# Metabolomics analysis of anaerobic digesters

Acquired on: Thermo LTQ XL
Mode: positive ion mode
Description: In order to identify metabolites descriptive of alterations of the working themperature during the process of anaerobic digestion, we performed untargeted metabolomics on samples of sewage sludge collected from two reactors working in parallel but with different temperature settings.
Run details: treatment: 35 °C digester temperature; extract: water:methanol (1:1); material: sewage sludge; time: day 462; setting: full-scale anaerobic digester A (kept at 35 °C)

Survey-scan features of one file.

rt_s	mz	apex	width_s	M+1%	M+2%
974	164.106	8.0e4	12	-	-
974	81.987	5.1e4	14	-	-
974	200.027	2.8e4	7	-	-
974	200.019	2.6e4	11	-	-
974	286.107	1.8e4	7	-	-
974	286.122	1.4e4	4	-	-
974	79.990	1.4e4	6	-	-
974	60.057	1.3e4	15	-	-
975	164.107	6.2e4	12	-	-
975	164.114	4.8e4	5	-	-
975	117.113	8.9e3	16	-	-
975	98.975	3.2e4	11	-	-
975	164.116	2.7e4	11	-	-
975	118.086	2.3e4	3	-	-
975	241.528	1.3e4	30	-	-
976	287.116	8.9e4	22	-	-
977	118.086	2.7e4	49	-	-
977	104.992	2.7e4	20	-	-
977	184.990	1.7e4	29	-	-
977	204.944	1.1e4	37	-	-
977	99.091	8.3e3	10	-	-
978	87.091	1.3e5	33	-	-
978	77.071	2.4e4	12	-	-
979	288.110	3.4e4	7	-	-
980	325.953	1.0e4	5	-	-
980	159.999	9.6e3	22	-	-
981	325.073	1.9e4	23	-	-
981	81.520	8.5e3	4	-	-
981	164.971	8.2e3	11	-	-
982	207.993	1.0e4	18	-	-
983	98.975	2.7e4	18	-	-
983	193.143	1.1e4	42	-	-
984	181.978	3.9e4	94	-	-
984	182.991	2.5e4	38	-	-
984	256.939	2.4e4	13	-	-
984	414.321	1.8e4	15	-	-
984	168.122	1.4e4	52	-	-
984	243.287	1.3e4	33	-	-
984	340.952	1.0e4	7	-	-
984	320.978	7.8e3	15	-	-
984	223.005	5.0e4	135	-	-
984	225.002	2.7e4	78	-	-
984	151.096	2.0e4	4	-	-
984	158.984	1.7e4	8	-	-
984	458.347	1.5e4	8	-	-
984	200.996	1.2e4	38	-	-
984	274.274	8.0e3	16	-	-
985	114.091	1.9e4	32	-	-
985	185.974	1.7e4	8	-	-
985	164.079	1.5e4	19	-	-
985	139.992	1.1e4	13	-	-
985	158.987	9.3e3	6	-	-
986	138.938	1.7e4	27	-	-
986	177.007	1.4e4	12	-	-
986	237.944	9.4e3	13	-	-
986	317.989	9.0e3	6	-	-
986	225.986	8.5e3	12	-	-
987	164.120	1.0e4	7	-	-
988	213.934	1.3e4	28	-	-
988	164.971	7.8e3	12	-	-
989	105.042	2.1e4	12	-	-
989	212.086	1.1e4	14	-	-
990	164.102	2.2e4	8	-	-
990	155.154	1.2e4	33	-	-
990	502.372	9.4e3	35	-	-
991	164.106	7.5e4	9	-	-
991	200.019	3.3e4	30	-	-
991	200.018	2.5e4	11	-	-
991	104.106	1.8e4	9	-	-
991	286.106	1.3e4	38	-	-
991	200.013	1.0e4	11	-	-
991	141.965	8.4e3	11	-	-
991	362.934	8.3e3	9	-	-
991	59.047	8.3e3	48	-	-
992	200.026	3.3e4	20	-	-
992	306.263	1.0e4	40	-	-
992	200.014	8.8e3	12	-	-
992	158.012	1.3e5	8	-	-
992	256.952	1.5e4	16	-	-
992	200.032	9.0e3	8	-	-
993	180.994	3.7e4	74	-	-
993	158.984	1.5e4	7	-	-
993	267.171	9.7e3	11	-	-
993	455.347	9.0e3	25	-	-
993	143.994	8.9e3	20	-	-
993	164.127	8.4e3	7	-	-
994	130.159	2.4e5	37	-	-
994	206.991	9.6e4	135	-	-
994	164.117	2.0e4	7	-	-
994	240.015	1.1e4	23	-	-
994	220.919	1.1e4	18	-	-
995	411.321	9.7e3	19	-	-
995	325.953	8.5e3	20	-	-
995	297.957	7.8e3	8	-	-
996	165.109	2.5e5	36	-	-
996	183.975	2.7e4	45	-	-
996	112.896	1.1e4	11	-	-
996	81.520	8.8e3	12	-	-
997	286.120	2.8e4	7	-	-
997	321.957	2.5e4	14	-	-
997	205.998	1.2e4	61	-	-
997	60.057	1.1e4	26	-	-
998	118.086	3.0e4	8	-	-
998	164.123	9.9e3	16	-	-
998	217.105	8.8e3	15	-	-
998	302.305	8.8e3	20	-	-
999	184.990	1.6e4	29	-	-
1000	176.139	2.2e4	33	-	-
1000	104.107	2.0e4	11	-	-
1000	98.975	1.7e4	12	-	-
1000	199.180	1.4e4	37	-	-
1000	317.989	1.1e4	23	-	-
1000	200.030	8.7e3	9	-	-
1000	297.965	8.6e3	4	-	-
1000	191.022	7.8e3	15	-	-
1000	165.965	1.1e5	79	-	-
1000	81.987	3.4e4	7	-	-
1001	109.076	8.8e3	28	-	-
1003	277.105	9.1e3	14	-	-
1005	164.106	5.6e4	4	-	-
1005	180.950	1.8e4	18	-	-
1005	223.989	1.6e4	48	-	-
1005	268.102	1.1e4	15	-	-
1006	207.993	1.3e4	21	-	-
1006	199.005	1.2e4	55	-	-
1007	268.097	2.6e4	22	-	-
1007	306.263	1.1e4	4	-	-
1007	280.931	9.3e3	6	-	-
1008	158.996	2.4e5	9	-	-
1008	158.012	1.3e5	61	-	-
1008	227.001	2.1e4	28	-	-
1008	288.117	1.2e4	43	-	-
1008	240.015	9.1e3	32	-	-
1008	163.968	2.2e5	65	-	-
1008	325.073	1.6e4	6	-	-
1008	326.067	1.5e4	12	-	-
1008	213.934	1.1e4	14	-	-
1008	165.050	9.4e3	30	-	-
1008	474.974	9.1e3	6	-	-
1009	77.071	2.6e4	12	-	-
1009	286.107	1.2e4	37	-	-
1009	163.132	1.1e4	19	-	-
1010	204.995	1.7e5	148	-	-
1010	377.007	1.4e4	12	-	-
1010	255.989	1.1e4	21	-	-
1011	200.027	1.9e4	17	-	-
1011	104.992	1.8e4	89	-	-
1011	323.955	1.4e4	15	-	-
1011	164.096	8.6e3	14	-	-
1012	87.091	4.0e4	22	-	-
1013	83.060	1.1e4	39	-	-
1013	372.347	7.8e3	9	-	-
1014	98.975	1.7e4	5	-	-
1015	164.113	8.2e4	22	-	-
1015	208.990	5.4e4	114	-	-
1015	242.284	5.2e4	386	-	-
1015	204.944	1.2e4	69	-	-
1015	200.996	1.2e4	12	-	-
1015	158.000	9.0e3	10	-	-
1015	158.987	8.8e3	11	-	-
1015	200.030	8.1e3	5	-	-
1016	165.109	2.4e5	4	-	-
1016	60.045	8.8e3	11	-	-
1016	298.994	8.7e3	9	-	-
1016	237.944	8.6e3	11	-	-
1016	90.525	8.0e3	13	-	-
1016	158.996	2.0e5	13	-	-
1016	139.968	1.8e4	12	-	-
1018	165.116	1.6e4	10	-	-
1018	207.159	1.1e4	9	-	-
1018	158.980	8.7e3	12	-	-
1019	81.987	3.7e4	19	-	-
1019	321.957	2.0e4	29	-	-
1020	325.953	1.2e4	12	-	-
1020	261.130	1.0e4	24	-	-
1020	182.947	9.6e3	5	-	-
1021	164.106	5.7e4	12	-	-
1021	104.107	1.8e4	14	-	-
1021	164.122	1.1e4	12	-	-
1022	225.986	1.0e4	35	-	-
1022	59.061	8.9e3	5	-	-
1023	98.975	1.6e4	13	-	-
1024	104.992	1.9e4	8	-	-
1024	98.975	1.9e4	22	-	-
1025	297.957	8.4e3	5	-	-
1025	165.109	2.5e5	13	-	-
1025	166.966	1.9e4	11	-	-
1025	207.158	1.0e4	12	-	-
1025	195.122	9.7e3	7	-	-
1026	124.095	1.3e4	7	-	-
1026	81.520	1.1e4	7	-	-
1027	201.002	9.3e3	5	-	-
1027	166.116	7.9e3	15	-	-
1028	167.963	6.2e4	154	-	-
1028	192.141	5.2e4	15	-	-
1028	164.104	4.6e4	10	-	-
1028	419.276	3.2e4	45	-	-
1028	146.980	2.6e4	48	-	-
1028	326.066	1.5e4	19	-	-
1028	164.140	1.4e4	34	-	-
1028	117.113	1.3e4	79	-	-
1028	212.086	8.9e3	37	-	-
1029	158.996	2.5e5	4	-	-
1029	286.118	3.2e4	7	-	-
1029	200.042	8.0e3	12	-	-
1030	165.965	1.0e5	88	-	-
1030	170.128	2.2e4	18	-	-
1030	256.951	9.4e3	12	-	-
1030	184.946	8.5e3	21	-	-
1030	164.971	7.8e3	7	-	-
1031	370.295	1.5e4	17	-	-
1031	267.172	1.0e4	28	-	-
1032	81.987	3.9e4	23	-	-
1032	228.493	1.3e4	11	-	-
1032	298.994	8.9e3	8	-	-
1032	217.104	8.2e3	7	-	-
1033	163.968	2.1e5	56	-	-
1033	60.057	1.2e4	14	-	-
1033	358.011	1.1e4	14	-	-
1033	146.094	1.9e4	11	-	-
1033	112.895	1.8e4	14	-	-
1033	420.280	9.9e3	15	-	-
1033	167.110	8.0e3	8	-	-
1034	165.109	2.6e5	8	-	-
1034	158.996	2.0e5	8	-	-
1034	200.019	2.1e4	41	-	-
1034	198.950	1.2e4	20	-	-
1034	288.117	1.2e4	10	-	-
1035	130.159	2.5e5	71	-	-
1035	87.091	2.4e4	9	-	-
1035	77.071	2.1e4	20	-	-
1036	237.944	8.8e3	10	-	-
1036	164.125	8.3e3	11	-	-
1037	200.027	2.2e4	26	-	-
1037	114.091	2.1e4	15	-	-
1037	286.121	1.4e4	33	-	-
1037	82.970	1.2e4	92	-	-
1037	225.986	8.2e3	15	-	-
1038	213.934	9.9e3	9	-	-
1038	306.263	8.7e3	13	-	-
1039	358.367	9.9e3	36	-	-
1039	255.989	9.8e3	5	-	-
1040	455.348	1.3e4	54	-	-
1041	287.116	9.7e4	60	-	-
1041	183.047	2.4e4	11	-	-
1041	105.042	2.0e4	45	-	-
1041	77.071	1.8e4	14	-	-
1041	182.947	1.7e4	78	-	-
1041	200.029	1.4e4	6	-	-
1041	298.994	1.3e4	9	-	-
1041	207.159	1.2e4	13	-	-
1041	109.076	1.1e4	70	-	-
1041	302.305	8.8e3	11	-	-
1041	358.012	8.6e3	7	-	-
1041	59.047	8.6e3	72	-	-
1041	101.071	4.9e4	58	-	-
1041	81.520	8.5e3	9	-	-
1042	325.073	2.1e4	33	-	-
1042	164.100	2.0e4	26	-	-
1042	158.985	1.6e4	22	-	-
1042	274.274	1.2e4	21	-	-
1043	268.097	2.2e4	22	-	-
1043	80.993	1.2e4	10	-	-
1043	420.280	8.6e3	7	-	-
1044	183.061	8.6e3	6	-	-
1045	131.162	1.5e4	45	-	-
1045	167.110	8.0e3	6	-	-
1047	118.086	2.2e4	13	-	-
1048	165.109	2.5e5	15	-	-
1049	112.895	2.0e4	46	-	-
1049	326.067	1.7e4	17	-	-
1049	261.130	1.2e4	19	-	-
1049	237.944	1.2e4	21	-	-
1049	200.996	1.1e4	8	-	-
1049	317.989	1.1e4	13	-	-
1049	158.996	1.8e5	4	-	-
1049	218.033	1.6e5	52	-	-
1049	243.287	1.3e4	22	-	-
1049	139.990	7.9e3	28	-	-
1050	267.172	1.0e4	10	-	-
1050	200.042	9.3e3	8	-	-
1051	164.120	1.3e4	10	-	-
1051	183.061	8.9e3	6	-	-
1052	193.143	1.1e4	29	-	-
1052	205.998	9.2e3	15	-	-
1052	177.006	9.0e3	6	-	-
1052	164.131	8.9e3	6	-	-
1053	199.005	1.0e4	24	-	-
1055	158.996	1.9e5	38	-	-
1055	164.106	6.9e4	12	-	-
1055	98.975	3.3e4	5	-	-
1056	165.109	2.3e5	4	-	-
1056	77.071	1.7e4	20	-	-
1057	163.132	8.7e3	16	-	-
1058	87.091	1.8e4	16	-	-
1058	166.116	1.3e4	18	-	-
1058	164.123	1.2e4	8	-	-
1058	223.010	9.5e3	11	-	-
1058	163.957	9.1e3	15	-	-
1058	298.994	1.0e4	13	-	-
1059	140.001	3.7e5	16	-	-
1059	502.373	1.1e4	11	-	-
1060	74.096	1.5e5	13	8	-
1061	165.109	2.9e5	12	-	-
1061	81.987	3.2e4	21	-	-
1061	302.305	9.0e3	14	-	-
1062	164.127	9.1e3	4	-	-
1064	164.140	1.7e4	13	-	-
1064	391.284	1.5e4	25	-	-
1064	146.099	1.2e4	19	-	-
1064	199.180	1.0e4	6	-	-
1065	98.975	1.6e4	11	-	-
1065	463.305	1.3e4	9	-	-
1066	200.027	1.6e4	29	-	-
1066	358.367	1.3e4	23	-	-
1066	200.996	1.3e4	11	-	-
1066	199.039	1.1e5	82	8	-
1066	158.985	1.5e4	9	-	-
1066	177.006	1.1e4	13	-	-
1067	164.106	8.3e4	12	-	-
1067	286.107	1.5e4	12	-	-
1067	155.154	1.3e4	18	-	-
1067	83.060	1.2e4	29	-	-
1067	124.087	1.1e4	13	-	-
1067	241.528	1.0e4	11	-	-
1068	286.123	1.0e4	6	-	-
1068	267.172	9.1e3	21	-	-
1068	217.104	8.0e3	13	-	-
1069	146.095	1.1e4	7	-	-
1069	207.159	9.7e3	30	-	-
1070	164.140	1.7e4	12	-	-
1070	213.934	9.9e3	23	-	-
1071	165.109	2.5e5	4	-	-
1071	268.097	2.9e4	8	-	-
1071	114.091	1.5e4	20	-	-
1071	227.001	1.2e4	24	-	-
1071	163.132	1.2e4	9	-	-
1071	306.264	7.9e3	10	-	-
1072	502.373	1.4e4	11	-	-
1072	205.998	9.3e3	21	-	-
1072	219.036	8.5e3	8	-	-
1073	144.982	5.2e4	211	-	-
1073	182.991	1.7e4	10	-	-
1074	146.093	2.0e4	23	-	-
1074	268.103	1.0e4	15	-	-
1074	200.018	1.4e4	17	-	-
1074	302.305	9.9e3	4	-	-
1074	198.950	9.4e3	13	-	-
1074	164.126	8.7e3	5	-	-
1074	149.117	8.3e3	13	-	-
1075	139.991	1.1e4	14	-	-
1075	274.274	9.8e3	13	-	-
1075	199.180	8.7e3	29	-	-
1076	159.999	7.9e3	12	-	-
1077	294.929	1.2e4	54	-	-
1077	65.019	9.9e3	10	-	-
1079	479.278	1.3e4	13	-	-
1080	164.105	6.9e4	8	-	-
1080	200.027	1.7e4	16	-	-
1080	286.121	1.5e4	29	-	-
1080	98.975	1.4e4	19	-	-
1080	289.113	1.1e4	14	-	-
1080	164.096	1.0e4	7	-	-
1080	286.126	9.0e3	7	-	-
1081	165.109	2.6e5	13	-	-
1082	83.060	1.1e4	11	-	-
1082	164.140	1.1e4	10	-	-
1083	118.086	2.6e4	76	-	-
1083	325.072	1.8e4	21	-	-
1084	140.001	3.3e5	15	-	-
1084	114.091	1.9e4	30	-	-
1084	237.944	1.1e4	17	-	-
1085	151.096	1.1e4	16	-	-
1085	167.110	1.1e4	54	-	-
1085	223.989	9.2e3	31	-	-
1085	184.990	8.6e3	35	-	-
1086	414.321	1.7e4	21	-	-
1086	158.984	1.5e4	7	-	-
1086	523.302	1.5e4	35	-	-
1086	330.336	8.6e3	6	-	-
1086	420.280	8.5e3	11	-	-
1087	286.106	1.7e4	16	-	-
1087	256.950	1.3e4	22	-	-
1087	455.348	1.2e4	30	-	-
1087	155.154	1.1e4	41	-	-
1088	458.346	1.9e4	5	-	-
1090	164.124	1.0e4	13	-	-
1091	105.042	1.5e4	21	-	-
1091	326.066	1.5e4	16	-	-
1091	193.143	9.7e3	21	-	-
1091	202.027	9.3e3	32	-	-
1092	120.966	3.8e4	34	-	-
1092	507.328	1.3e4	5	-	-
1092	213.934	1.2e4	13	-	-
1092	243.287	9.2e3	20	-	-
1092	286.108	1.5e4	12	-	-
1092	268.098	1.4e4	13	-	-
1093	124.094	2.2e4	54	-	-
1093	302.305	9.4e3	50	-	-
1094	118.086	1.9e4	6	-	-
